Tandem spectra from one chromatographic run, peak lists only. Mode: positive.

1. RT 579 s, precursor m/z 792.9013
87.0772[356], 166.1610[281], 175.2014[342], 365.2731[329], 623.7049[571], 777.4963[237], 788.8763[509], 788.9269[276], 789.4792[255], 789.8546[663], 789.8832[817], 790.8640[364], 790.9537[237], 792.8942[10000]

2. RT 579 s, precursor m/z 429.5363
123.1651[305], 137.1481[530], 149.1529[884], 163.1740[1069], 164.1454[1259], 165.1537[10000], 166.1580[745], 175.1776[634], 177.1586[1378], 191.1801[647], 205.1997[1153], 219.2217[701], 303.3507[353], 427.4660[1553]

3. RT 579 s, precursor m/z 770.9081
87.0783[2257], 117.1350[3140], 157.1809[1755], 175.2001[2432], 485.4719[2148], 560.7557[1821], 572.7604[3860], 573.7636[1930], 590.7768[5977], 591.7773[3511], 752.8909[10000], 753.8947[5669], 767.8342[2126], 768.8981[1614]

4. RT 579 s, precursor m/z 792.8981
87.0771[343], 101.1097[306], 235.2513[242], 365.2735[283], 446.4150[251], 482.4903[425], 623.6879[256], 625.7144[297], 747.7667[338], 788.8719[315], 789.3401[269], 789.8731[644], 790.8749[366], 792.8959[10000]

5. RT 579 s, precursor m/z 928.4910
87.0769[10000], 117.1354[2490], 175.1991[2581], 447.4616[2607], 505.5341[2903], 563.5887[5366], 621.6522[5059], 679.7148[3472], 737.7805[2465], 907.9695[5107], 908.4681[4180], 908.9652[2800], 926.0343[2620], 928.4940[9434]

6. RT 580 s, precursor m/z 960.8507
175.1668[544], 505.4348[435], 563.4780[393], 621.5255[237], 679.5832[357], 737.6387[355], 792.7606[542], 795.6941[343], 956.9177[225], 957.3627[391], 957.8611[795], 958.3663[1396], 958.8791[1752], 960.8503[10000]

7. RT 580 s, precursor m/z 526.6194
242.2886[1456], 243.2950[1620], 256.3125[1015], 266.3343[1997], 270.3302[1588], 284.3497[3452], 285.3504[1392], 288.3411[720], 302.3705[966], 430.4613[999], 508.6072[9443], 509.6104[2046], 523.7062[1293], 526.6219[10000]

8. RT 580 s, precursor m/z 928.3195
87.0588[4617], 117.1130[2729], 157.1352[1525], 563.4813[2729], 621.5356[3135], 679.5866[1705], 737.6512[1578], 795.7017[2803], 907.7920[4351], 908.2897[6836], 908.7878[2122], 925.8453[2133], 926.3442[4265], 928.3235[10000]

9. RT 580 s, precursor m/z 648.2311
81.0459[474], 115.0953[576], 117.1133[931], 233.2201[500], 247.8770[491], 267.2291[555], 337.1690[10000], 338.1752[845], 361.3067[453], 564.4844[470], 645.6304[1144], 646.5443[465], 646.6359[482], 648.2309[9512]

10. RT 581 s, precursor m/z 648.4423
99.0793[477], 117.0914[1039], 186.1260[911], 254.9517[446], 305.8746[577], 337.1042[7398], 338.1098[1313], 361.2357[685], 467.3147[426], 563.3760[613], 621.4165[676], 645.5052[430], 646.9336[490], 648.4427[10000]

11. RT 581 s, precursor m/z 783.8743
87.0432[828], 117.0917[906], 175.1356[790], 233.1756[618], 409.2687[706], 467.3058[597], 496.3268[567], 737.4910[577], 781.2070[472], 781.5419[1062], 781.5986[628], 781.8794[1979], 782.2246[1221], 783.8752[10000]

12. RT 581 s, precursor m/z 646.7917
99.0813[2058], 115.0765[2350], 186.1248[2524], 233.1730[1927], 244.1669[2524], 267.1738[1796], 273.1923[1649], 305.8708[2175], 306.2060[1825], 337.1033[10000], 361.2376[1810], 389.2538[1957], 438.2902[2408], 563.3732[1752]

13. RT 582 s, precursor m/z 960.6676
117.0892[190], 389.2519[212], 447.2948[219], 505.3387[207], 621.4219[269], 679.4544[197], 737.5031[185], 795.5500[291], 853.5867[218], 957.1846[287], 957.6782[440], 958.1895[1768], 958.6951[2023], 960.6667[10000]

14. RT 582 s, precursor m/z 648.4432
117.0916[854], 215.1455[525], 247.8273[407], 267.1780[349], 273.1876[341], 337.1044[5210], 338.1121[648], 409.2697[461], 447.2895[561], 505.3346[327], 563.3765[536], 621.4146[494], 646.7850[334], 648.4433[10000]

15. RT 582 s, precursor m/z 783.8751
87.0448[691], 117.0930[465], 215.1470[417], 389.2529[562], 447.3018[441], 467.3101[417], 496.3309[444], 776.2140[457], 780.2462[411], 781.2071[567], 781.5446[659], 781.8858[1637], 782.2222[2388], 783.8750[10000]

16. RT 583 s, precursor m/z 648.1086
117.0905[749], 157.1217[341], 186.1240[384], 247.8347[419], 267.1778[543], 305.8685[332], 325.2188[364], 337.1046[2856], 338.1073[737], 389.2522[348], 447.2984[608], 608.4189[324], 621.4156[321], 648.1085[10000]

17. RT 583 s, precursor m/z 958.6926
117.0915[1712], 389.2548[1439], 447.2967[1509], 563.3759[1939], 621.4182[2213], 679.4658[2062], 737.4991[2184], 795.5450[1841], 853.5836[1608], 911.6239[1288], 956.2188[1270], 956.7065[1334], 957.1851[1946], 958.6885[10000]

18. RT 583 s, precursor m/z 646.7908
99.0801[2803], 117.0915[3784], 186.1232[2524], 267.1794[2617], 273.1859[2191], 305.8615[2205], 306.2047[2656], 337.1042[10000], 389.2525[3613], 438.2894[3347], 447.2971[4104], 505.3333[2430], 563.3785[3850], 621.4189[3506]

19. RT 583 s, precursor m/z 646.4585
81.0319[4507], 117.0900[9482], 215.1454[4041], 244.1690[5039], 247.8324[4521], 267.1779[8408], 273.1923[4636], 305.8708[3965], 337.1049[10000], 409.2676[5957], 447.2947[5283], 563.3784[3989], 621.4202[4753], 646.4552[5532]

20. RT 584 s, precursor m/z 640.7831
81.0314[3242], 99.0799[4219], 117.0902[5825], 175.1340[4233], 233.1814[3093], 244.1696[3303], 325.2120[4294], 389.2555[4639], 438.2914[3318], 447.2962[3604], 467.3118[4429], 638.0913[6035], 638.4299[10000], 638.7652[4248]

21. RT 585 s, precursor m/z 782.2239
87.0456[2927], 117.0924[3984], 305.8782[3057], 389.2532[3215], 409.2701[2993], 438.2905[5312], 447.2923[3552], 467.3066[2913], 467.8153[2769], 583.3892[3232], 621.4202[3728], 679.4619[4624], 780.5770[4512], 782.2242[10000]

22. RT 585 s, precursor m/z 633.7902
99.0789[5552], 108.0853[6001], 117.0907[10000], 137.1072[4060], 166.1283[5312], 175.1320[9404], 186.1228[4329], 233.1771[7285], 291.2173[3074], 319.1872[5610], 447.2964[4150], 505.3362[4507], 631.4052[7192], 631.4672[3433]

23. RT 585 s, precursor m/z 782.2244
117.0918[3352], 389.2525[2220], 409.2688[2249], 438.2845[2966], 447.2959[3420], 467.8139[2842], 496.3308[3296], 505.3377[2152], 621.4114[2786], 679.4583[3130], 737.4998[2676], 779.5171[2993], 780.5896[3613], 782.2248[10000]

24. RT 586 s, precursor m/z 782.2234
87.0438[3184], 99.0815[2555], 363.9176[2143], 409.2700[2324], 438.2843[3123], 467.3097[4611], 496.3326[3135], 505.3345[3282], 525.3445[2772], 554.3732[2494], 621.4099[2651], 737.4999[4249], 780.5732[3305], 782.2250[10000]

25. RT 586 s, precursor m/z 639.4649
81.0301[4895], 99.0807[5513], 117.0918[10000], 186.1252[8472], 247.8307[7705], 267.1770[6392], 380.2468[5039], 389.2506[6372], 409.2709[6211], 438.2876[6489], 447.2936[7397], 467.3122[5693], 496.3337[5366], 505.3342[6519]

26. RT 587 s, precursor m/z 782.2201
99.0799[3147], 117.0913[2251], 157.1226[1663], 186.1233[1400], 409.2676[1783], 438.2899[2429], 447.2949[1771], 467.3108[1477], 525.3533[2302], 621.4185[1362], 737.5007[2123], 780.2278[1368], 780.5714[1969], 782.2217[10000]

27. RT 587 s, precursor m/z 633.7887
81.0302[5840], 87.0431[4812], 108.0857[4836], 115.0723[4636], 117.0898[10000], 137.1064[7520], 166.1267[4612], 195.1477[5337], 215.1515[4963], 233.1729[7646], 319.1848[5840], 505.3298[4460], 631.4001[5063], 631.4913[7119]

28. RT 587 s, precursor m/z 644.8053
81.0304[4429], 99.0805[5161], 117.0902[7661], 175.1318[4158], 247.8299[5176], 273.1857[4207], 305.8708[4336], 380.2458[5317], 389.2526[8540], 409.2668[4597], 447.2906[10000], 505.3354[6401], 563.3716[6729], 621.4208[7241]

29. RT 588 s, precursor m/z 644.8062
99.0803[7163], 117.0911[7554], 186.1236[6870], 215.1455[6719], 247.8324[7681], 267.1790[10000], 273.1866[5747], 302.2097[6143], 389.2523[6895], 438.2898[9146], 447.2938[9453], 467.3128[6084], 563.3792[6489], 621.4199[6196]

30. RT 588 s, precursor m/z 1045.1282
959.6423[702], 960.1550[629], 960.6689[10000], 961.1722[9326], 961.6714[6748], 962.1006[354], 962.1774[3047], 962.6743[1353], 963.1609[415]

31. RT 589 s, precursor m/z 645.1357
81.0311[7051], 99.0807[6138], 117.0908[8564], 186.1258[9355], 244.1675[6030], 247.8326[6816], 267.1784[10000], 305.8719[7905], 389.2459[6377], 409.2673[6377], 447.2936[7471], 467.3114[6133], 505.3400[7393], 621.4196[6807]

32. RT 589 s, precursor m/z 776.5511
99.0815[9326], 117.0903[10000], 175.1318[7544], 233.1755[7109], 389.2489[6021], 409.2695[8457], 438.2861[6934], 447.2950[7720], 467.3106[7783], 496.3336[9067], 505.3349[6631], 525.3542[7891], 554.8717[5610], 563.3774[6152]

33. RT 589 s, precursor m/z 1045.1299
959.6392[659], 960.1403[975], 960.5436[402], 960.6677[9131], 961.1702[10000], 961.6726[5786], 962.1743[2534], 962.6735[1226], 1045.1455[356]

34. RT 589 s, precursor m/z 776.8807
99.0809[7686], 117.0904[10000], 175.1338[5127], 247.8330[4153], 325.2210[5444], 438.2882[4697], 447.2939[5176], 467.3088[6279], 467.8059[4153], 496.3291[6455], 525.3516[4165], 583.3915[4619], 679.4594[4165], 737.5035[4304]

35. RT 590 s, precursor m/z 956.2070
87.0438[6226], 117.0900[5811], 447.2912[5112], 505.3349[7314], 563.3762[9497], 621.4202[8691], 679.4575[9785], 680.4645[4753], 737.4999[9639], 738.5001[5132], 795.5448[10000], 853.5832[7593], 911.6263[6460], 956.2052[4443]

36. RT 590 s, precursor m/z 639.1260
81.0310[7339], 117.0903[8804], 215.1461[5713], 247.8296[5215], 267.1778[7285], 313.1992[4553], 380.2435[7480], 389.2531[5732], 409.2673[8804], 447.2939[10000], 467.3068[6089], 496.3326[4553], 505.3353[6230], 621.4159[4893]

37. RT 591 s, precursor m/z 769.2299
108.0859[6123], 115.0747[2849], 117.0909[10000], 137.1041[3135], 157.1240[4102], 166.1280[4387], 175.1303[5952], 195.8050[2734], 233.1769[2905], 273.1929[3733], 485.2926[7578], 563.3760[4075], 765.6110[2764], 767.5431[4729]

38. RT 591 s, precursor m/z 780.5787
99.0792[6040], 117.0901[7153], 175.1315[9253], 305.8697[5288], 409.2659[9956], 438.7884[6812], 447.2934[5630], 467.3106[8501], 496.3324[6167], 525.8558[6465], 554.3705[5718], 563.3751[7666], 621.4226[5933], 737.5024[10000]

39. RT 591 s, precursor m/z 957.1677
87.0444[8633], 117.0922[6445], 389.2571[7559], 505.3358[8477], 563.3796[8379], 621.4207[9551], 679.4583[8647], 737.5085[7520], 795.5468[10000], 853.5914[6528], 911.6313[4387], 936.6372[5542], 937.1445[5020], 957.1705[9238]

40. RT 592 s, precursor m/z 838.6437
248.1686[810], 438.2906[680], 467.8116[698], 496.3326[787], 583.3946[763], 612.4245[715], 783.5372[2998], 783.8763[4424], 784.2086[2737], 784.5399[1975], 795.5414[751], 835.5855[1183], 836.0779[733], 838.6391[10000]

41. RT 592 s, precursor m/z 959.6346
87.0437[1197], 447.2934[643], 505.3392[782], 563.3757[811], 621.4192[876], 679.4596[941], 737.5071[1024], 795.5430[978], 937.1401[622], 955.7020[679], 956.2133[698], 957.1658[2966], 957.6664[3264], 959.6403[10000]

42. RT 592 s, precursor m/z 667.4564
117.0904[890], 175.1336[1591], 186.1232[1088], 247.8265[662], 313.2015[632], 325.1976[967], 365.1338[1583], 467.3179[632], 621.4257[632], 648.1128[967], 648.4471[951], 665.4780[890], 665.7977[792], 667.4568[10000]

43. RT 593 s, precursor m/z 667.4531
87.0446[752], 117.0893[626], 175.1337[598], 215.1444[622], 247.8290[752], 267.1770[598], 273.1857[738], 325.2171[500], 350.2426[538], 365.1406[846], 366.1366[551], 438.2929[542], 505.3232[505], 667.4536[10000]

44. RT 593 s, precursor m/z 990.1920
186.1257[320], 737.4988[412], 795.5381[302], 853.5883[317], 960.6664[420], 961.1703[353], 961.6450[298], 986.1965[788], 986.7002[836], 987.2098[1974], 987.7067[2050], 988.2198[1027], 988.6792[5312], 990.1888[10000]

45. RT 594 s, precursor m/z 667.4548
99.0816[464], 117.0895[477], 175.1296[377], 325.2024[580], 365.1370[474], 371.2379[392], 447.2895[524], 496.3344[421], 505.3389[502], 554.8666[471], 563.3807[678], 621.4111[427], 665.4628[458], 667.4549[10000]

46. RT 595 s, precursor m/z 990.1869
447.2925[217], 563.3790[315], 621.4214[444], 737.4983[384], 795.5455[366], 853.6028[218], 969.6639[225], 986.1945[310], 986.7191[334], 987.2101[1209], 987.7101[1184], 988.2077[1000], 988.6776[3445], 990.1891[10000]

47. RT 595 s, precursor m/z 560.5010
81.0711[223], 177.1178[247], 255.8931[223], 264.2708[300], 282.2798[516], 310.3106[693], 378.1465[354], 484.3286[254], 507.3471[247], 515.2513[223], 515.3185[393], 546.5657[231], 558.4146[277], 560.4991[10000]

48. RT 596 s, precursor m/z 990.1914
117.0904[211], 233.1751[192], 505.3419[250], 563.3735[260], 621.4238[183], 795.5530[297], 853.5905[193], 986.1914[447], 986.7053[487], 987.2114[1518], 987.7179[1882], 988.2173[1179], 988.6827[2101], 990.1907[10000]

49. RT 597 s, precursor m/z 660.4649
117.0902[3867], 247.8339[3618], 302.2133[2290], 409.2687[2703], 438.2897[3079], 447.2934[2478], 496.3312[2830], 505.3317[2891], 563.3773[3467], 621.4155[2566], 657.4407[8198], 657.7766[10000], 658.1127[5947], 658.4475[2303]

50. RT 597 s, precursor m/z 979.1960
99.0800[1013], 117.0913[1636], 175.1320[986], 273.1860[979], 302.2062[1116], 389.2568[1082], 563.3773[945], 679.4598[1512], 795.5410[1020], 974.6609[3442], 975.1661[10000], 975.6699[8979], 976.1669[3018], 976.6641[1047]

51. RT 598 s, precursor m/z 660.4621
81.0306[3806], 117.0900[7358], 175.1338[4255], 247.8318[3975], 273.1861[4031], 389.2500[3398], 409.2701[6011], 447.2935[4016], 467.3116[3989], 505.3378[4761], 621.4188[3960], 657.4393[10000], 657.7736[9971], 658.1089[6797]

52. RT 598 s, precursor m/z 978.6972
99.0799[1566], 117.0901[1592], 175.1333[2266], 273.1872[1235], 302.2101[1521], 563.3795[1693], 621.4186[1515], 737.5097[1642], 795.5530[1356], 974.6635[10000], 975.1672[9893], 975.6699[8096], 976.1660[2827], 976.6674[1763]

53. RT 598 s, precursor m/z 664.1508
81.0313[6030], 117.0915[9883], 186.1234[8125], 215.1442[5913], 233.1748[6782], 244.1652[7378], 267.1797[6440], 389.2489[7632], 409.2671[5620], 438.2960[6729], 447.2962[6489], 505.3333[10000], 563.3774[7393], 621.4228[9863]

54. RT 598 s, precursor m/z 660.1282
99.0796[4060], 117.0902[6704], 175.1324[3855], 247.8299[4338], 389.2507[4800], 409.2663[3176], 447.2945[5176], 467.3137[4509], 505.3321[4690], 563.3744[3274], 657.4373[6074], 657.7770[10000], 658.1084[8193], 658.4407[3296]

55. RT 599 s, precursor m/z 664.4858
99.0813[5479], 117.0910[7549], 233.1748[6875], 247.8309[5493], 267.1782[7329], 305.8719[7002], 380.2466[5430], 389.2526[7881], 438.2899[9009], 447.2982[10000], 467.3114[7661], 505.3349[9263], 563.3779[9248], 621.4205[9971]

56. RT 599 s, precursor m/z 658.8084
99.0791[8856], 117.0912[10000], 175.1327[5769], 186.1240[6000], 247.8328[9403], 267.1759[6574], 380.2486[6986], 389.2532[5843], 409.2622[7481], 438.2844[6704], 447.2943[9713], 505.3420[7792], 525.3563[5560], 621.4170[7713]

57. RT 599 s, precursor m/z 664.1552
117.0901[6509], 186.1252[6396], 267.1788[5728], 305.8746[4292], 325.2184[4575], 389.2531[7095], 409.7734[4509], 438.2901[6699], 447.2959[10000], 467.3102[4282], 496.3349[4358], 505.3348[7432], 563.3774[6519], 621.4186[5312]

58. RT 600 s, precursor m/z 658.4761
99.0797[7414], 117.0905[8093], 175.1340[10000], 215.1491[7334], 305.8738[7544], 380.2448[9530], 389.2503[7204], 409.2727[9423], 438.2896[6842], 447.2931[9842], 467.3152[9004], 496.3359[7255], 505.3339[6316], 563.3773[7334]

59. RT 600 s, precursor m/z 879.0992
157.1232[718], 206.1458[961], 249.1510[833], 269.2483[741], 855.6030[879], 856.1011[1239], 856.5991[938], 874.6032[729], 875.6153[1714], 876.1143[2188], 876.6192[2720], 876.7003[938], 877.1318[1320], 879.1039[10000]

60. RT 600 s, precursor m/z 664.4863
81.0310[8384], 117.0906[9067], 186.1242[7598], 215.1461[7759], 247.8298[8701], 267.1768[8413], 305.8726[6851], 325.2197[7300], 438.2867[7471], 447.2937[9893], 467.3082[6890], 505.3349[10000], 563.3781[7876], 621.4189[8145]

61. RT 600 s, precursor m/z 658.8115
99.0819[4990], 117.0902[7275], 175.1325[6489], 186.1271[5127], 247.8309[4895], 267.1785[6470], 305.8762[4817], 380.2454[5737], 389.2524[5029], 409.2688[7119], 438.2934[10000], 447.2914[9561], 496.3295[5278], 505.3306[4856]

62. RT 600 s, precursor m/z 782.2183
87.0447[2083], 117.0903[2194], 467.3106[2756], 496.3270[3530], 505.3393[2664], 525.3462[2637], 525.8510[2240], 554.3750[2129], 563.3763[2617], 621.4156[4165], 679.4592[2524], 737.5043[3879], 780.5762[2727], 782.2242[10000]

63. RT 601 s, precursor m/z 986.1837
87.0428[7632], 117.0894[6113], 447.2896[5269], 505.3341[7622], 563.3737[6611], 621.4197[6738], 679.4577[10000], 737.5017[9258], 795.5417[9849], 796.5460[4119], 853.5831[6870], 911.6250[4929], 969.6671[4258], 986.1818[6846]

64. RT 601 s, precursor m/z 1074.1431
988.6669[1278], 989.1641[1403], 989.6816[9233], 990.1903[10000], 990.5623[356], 990.6898[5874], 991.1840[2791], 991.6962[820], 992.1954[426]

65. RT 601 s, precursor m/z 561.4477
163.0742[542], 249.1431[4074], 250.1506[1049], 282.2850[856], 301.1750[542], 337.0994[734], 337.1259[699], 478.5479[612], 515.3217[1520], 546.5223[909], 559.3787[8459], 559.4277[1136], 559.5119[8739], 561.4474[10000]

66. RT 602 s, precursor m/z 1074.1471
988.6168[344], 988.6757[768], 989.1604[2578], 989.6877[9888], 990.1909[10000], 990.6910[5552], 991.1909[3235], 991.6918[1183], 992.1925[528]

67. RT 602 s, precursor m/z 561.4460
226.9559[1097], 249.1451[4680], 250.1513[1656], 264.2699[1449], 265.2713[1160], 310.3141[1118], 337.1038[1345], 365.1397[1118], 515.3235[1345], 546.5192[1221], 559.3808[10000], 559.4651[1802], 559.5225[9150], 561.4457[5381]

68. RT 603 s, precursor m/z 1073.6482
988.6639[1370], 989.1671[854], 989.6909[10000], 990.1922[9751], 990.6923[6235], 991.1941[2656], 991.6917[662], 992.1956[322], 1069.6147[409], 1070.1426[326]

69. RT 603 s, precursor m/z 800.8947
87.0445[7168], 117.0914[8842], 513.3038[4105], 524.3615[4855], 783.8817[4970], 784.2151[4970], 797.2344[3699], 797.5317[4220], 797.5947[10000], 798.5882[7691], 798.9062[5030], 799.1519[4684], 799.2344[7691], 800.8841[9941]

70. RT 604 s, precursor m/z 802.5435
101.0682[756], 783.5322[1504], 783.8770[2429], 784.2289[979], 784.5447[964], 795.5514[1149], 798.9126[1102], 799.5933[2090], 799.6346[2251], 799.9039[1041], 800.5618[2830], 800.6194[1326], 800.8890[4272], 802.5457[10000]

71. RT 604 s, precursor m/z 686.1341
403.2450[2328], 447.2974[2279], 467.3065[1813], 619.3978[2303], 667.1006[1862], 667.4527[8305], 667.7900[7719], 668.1312[3676], 668.8025[1960], 679.4614[1690], 683.4818[2059], 683.5435[1911], 684.4815[2131], 686.1311[10000]

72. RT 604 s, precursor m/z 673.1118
117.0920[3642], 337.1004[2517], 365.1336[4470], 669.4256[6622], 669.4574[6389], 669.9329[10000], 670.4405[6291], 670.4955[2086], 670.5958[2747], 670.9620[5034], 671.1205[3277], 671.4506[5098], 671.5247[3774], 673.1191[5034]

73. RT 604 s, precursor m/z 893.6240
117.0911[1690], 603.4702[828], 611.3927[828], 723.5357[828], 727.4764[810], 784.2128[1276], 841.9108[2328], 842.2455[1086], 890.2687[828], 890.5999[1052], 891.1432[1500], 891.6465[3639], 891.7463[828], 893.6262[10000]

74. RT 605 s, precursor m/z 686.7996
87.0428[787], 401.2270[839], 429.2762[787], 667.4539[5522], 667.7885[2903], 668.1217[3303], 668.4651[826], 678.4601[852], 679.4726[1045], 683.5495[929], 684.4551[1264], 684.5291[1135], 684.8243[993], 686.7984[10000]

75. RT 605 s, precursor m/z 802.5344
87.0439[4571], 186.1238[2007], 356.2216[1331], 408.2655[1391], 487.2928[2086], 496.3283[1490], 783.5522[2325], 783.8776[4791], 784.5441[1629], 799.5594[3896], 799.6292[4450], 800.2418[1490], 800.5634[4372], 800.8914[10000]

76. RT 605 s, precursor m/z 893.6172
87.0454[1021], 157.1206[802], 215.1400[787], 365.1284[977], 597.4297[875], 783.8890[1501], 841.9104[1619], 842.2482[1078], 889.6130[1195], 889.6813[1078], 890.6121[802], 890.6581[787], 891.6493[2522], 893.6187[10000]

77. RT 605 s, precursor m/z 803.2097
87.0426[4972], 101.0961[2152], 229.1452[2092], 517.3483[2180], 783.8752[5728], 784.2092[2790], 787.5491[2064], 795.5515[2470], 799.5634[4185], 799.6185[6193], 800.5656[9300], 800.8881[7064], 801.2244[7411], 801.5662[10000]

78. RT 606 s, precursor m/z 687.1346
117.0920[1302], 244.1639[1853], 273.1855[941], 403.2553[1042], 564.3840[970], 667.4577[3518], 667.7888[6717], 668.1188[3199], 668.4704[1013], 684.8174[2070], 685.1518[1187], 685.4385[5356], 685.4858[3126], 687.1379[10000]

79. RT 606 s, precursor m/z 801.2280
87.0438[3210], 366.1331[1555], 371.2385[1531], 380.2446[2642], 518.3232[1876], 667.4647[1581], 783.8700[2888], 797.5839[4075], 798.5604[3357], 799.2374[1827], 799.4507[2593], 799.5296[2888], 799.6171[10000], 801.2280[9233]

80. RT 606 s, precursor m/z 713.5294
148.8426[781], 151.1140[812], 401.2296[8882], 402.2325[2925], 429.3013[827], 667.7830[1194], 710.1204[842], 710.4877[1011], 710.8157[5664], 711.1509[4685], 711.4928[2727], 711.5737[2466], 711.8142[2236], 713.5309[10000]

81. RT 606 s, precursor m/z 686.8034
117.0890[864], 157.1192[663], 186.1269[619], 248.1627[574], 305.8752[491], 505.3308[641], 667.4567[1790], 667.7879[1528], 668.1229[1533], 679.4744[725], 683.4298[569], 684.4918[608], 685.1472[858], 686.8008[10000]

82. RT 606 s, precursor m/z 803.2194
87.0442[1352], 639.5034[710], 783.8860[1057], 784.2066[1690], 793.5248[1092], 799.5828[2287], 799.6261[1828], 799.8939[815], 800.5539[2287], 800.6141[1057], 800.8854[3188], 801.2327[3535], 801.5751[2929], 803.2214[10000]

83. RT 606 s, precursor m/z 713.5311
101.0952[880], 133.0845[720], 181.1211[768], 401.2309[10000], 402.2381[3103], 403.2480[1024], 710.4929[1168], 710.8081[5586], 711.1520[4319], 711.4261[768], 711.4852[2607], 711.5549[1904], 711.8050[1263], 713.5338[7695]

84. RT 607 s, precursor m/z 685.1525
81.0327[3402], 247.8307[5153], 365.1466[2989], 367.1439[5464], 375.2558[3093], 505.3298[3762], 621.4158[3351], 667.4655[8247], 667.7925[10000], 668.1216[4434], 680.1526[3402], 682.4841[2989], 683.4436[6392], 683.5256[4949]

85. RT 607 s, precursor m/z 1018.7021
87.0419[576], 117.0929[536], 157.1202[688], 677.4829[698], 795.5466[850], 988.6671[708], 989.7097[1224], 990.1861[2781], 990.6887[859], 1015.2222[1385], 1015.6907[1719], 1016.2261[1456], 1016.7142[1516], 1018.7031[10000]

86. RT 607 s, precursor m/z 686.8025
87.0433[471], 117.0908[776], 175.1312[621], 186.1251[392], 247.8262[503], 325.2259[475], 389.2461[562], 667.4545[717], 667.7925[883], 668.1247[344], 684.4790[550], 684.8125[835], 685.1486[538], 686.8033[10000]

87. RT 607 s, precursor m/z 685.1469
87.0442[6164], 175.1311[4758], 215.1445[4323], 305.8774[4161], 342.2123[4216], 365.1323[4703], 387.2337[4972], 445.2773[6326], 545.3661[5028], 667.4551[8543], 679.4684[7134], 679.8035[8971], 683.5269[7514], 685.1448[10000]

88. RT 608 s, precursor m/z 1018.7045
175.1316[384], 851.5703[376], 853.5978[399], 969.6584[684], 988.6553[526], 989.6896[933], 990.1804[662], 990.6969[1022], 1015.2468[887], 1015.7162[1233], 1016.2302[1354], 1016.7255[1248], 1017.1734[436], 1018.7108[10000]

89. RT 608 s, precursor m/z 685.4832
99.0812[3575], 117.0903[3263], 157.1208[3957], 175.1318[4791], 215.1441[3714], 244.1661[3818], 267.1783[4582], 302.2092[3332], 305.1975[3229], 389.2509[7847], 403.2478[3160], 680.4665[3193], 683.5528[4236], 685.4742[10000]

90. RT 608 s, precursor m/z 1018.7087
87.0446[351], 157.1206[355], 563.3719[413], 621.4227[351], 679.4670[347], 795.5420[366], 989.6931[510], 990.1921[452], 1015.2110[323], 1015.7031[452], 1015.7636[526], 1016.2285[1438], 1016.7261[1394], 1018.7075[10000]

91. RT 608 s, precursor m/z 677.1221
115.0762[378], 337.1034[5635], 338.1089[818], 361.2338[378], 365.1347[10000], 366.1376[2285], 367.1427[449], 389.2587[407], 631.4030[688], 673.4968[474], 674.5177[411], 675.1211[415], 675.4769[516], 677.1205[2365]

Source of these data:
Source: Homo sapiens
Acquired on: maXis
Study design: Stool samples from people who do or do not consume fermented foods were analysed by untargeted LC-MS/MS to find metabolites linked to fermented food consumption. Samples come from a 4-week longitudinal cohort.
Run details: material: feces
Title: Danone fermentation study
Keywords: fecal, fermentation, fermented foods
MassIVE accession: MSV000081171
